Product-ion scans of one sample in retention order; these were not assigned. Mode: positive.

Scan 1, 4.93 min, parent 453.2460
#m/z (Th)	relative abundance
113.098	51
116.060	58
123.010	59
189.096	51
231.113	52
257.155	49
321.142	51
388.084	54
451.254	50
453.252	100

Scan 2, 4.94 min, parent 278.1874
#m/z (Th)	relative abundance
97.099	70
125.112	69
149.024	62
155.104	79
189.131	74
205.104	82
223.896	63
235.168	70
259.139	62
278.188	100

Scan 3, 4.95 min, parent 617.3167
#m/z (Th)	relative abundance
139.072	45
171.096	36
221.079	38
223.097	40
227.126	100
303.123	42
415.226	39
431.255	44
581.299	62
597.346	45

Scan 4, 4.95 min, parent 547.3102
#m/z (Th)	relative abundance
95.051	90
109.062	85
125.094	83
153.094	83
193.157	96
227.134	95
229.161	91
277.177	88
277.214	100
322.169	90

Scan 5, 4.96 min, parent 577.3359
#m/z (Th)	relative abundance
157.087	75
223.135	86
227.127	100
231.125	85
251.168	48
291.153	57
522.348	47
541.294	53
575.326	62
577.335	64

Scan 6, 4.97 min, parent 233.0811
#m/z (Th)	relative abundance
123.074	26
142.062	26
169.092	38
174.094	20
190.075	22
197.117	25
210.959	34
217.102	32
217.142	29
233.079	100

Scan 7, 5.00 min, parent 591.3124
#m/z (Th)	relative abundance
191.066	40
227.128	48
229.144	45
233.164	46
245.134	100
277.220	40
386.218	42
387.243	44
393.213	61
432.751	40

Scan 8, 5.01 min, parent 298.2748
#m/z (Th)	relative abundance
133.107	29
198.042	30
209.152	33
235.245	31
242.115	39
250.249	57
261.220	30
262.284	31
280.262	100
283.270	32

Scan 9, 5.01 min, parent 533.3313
#m/z (Th)	relative abundance
97.101	90
111.082	88
135.015	87
157.090	79
227.126	100
281.183	76
331.187	83
354.203	89
489.175	85
498.496	88

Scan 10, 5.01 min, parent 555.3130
#m/z (Th)	relative abundance
87.043	60
161.100	80
175.097	67
199.124	62
209.121	67
249.147	61
321.210	86
330.128	100
396.209	69
521.349	86

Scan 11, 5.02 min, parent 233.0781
#m/z (Th)	relative abundance
208.041	15
210.953	16
216.205	8
233.077	100

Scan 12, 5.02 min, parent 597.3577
#m/z (Th)	relative abundance
83.947	27
189.124	27
298.282	30
407.250	26
423.206	28
493.153	29
559.318	31
571.385	27
595.349	34
597.358	100

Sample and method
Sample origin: Homo sapiens
Instrument: maXis
Method: C18 reverse phase, ESI positive, maXis
Clinical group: healthy
Material: skin swab
Extract: ethanol-water (1:1)
Data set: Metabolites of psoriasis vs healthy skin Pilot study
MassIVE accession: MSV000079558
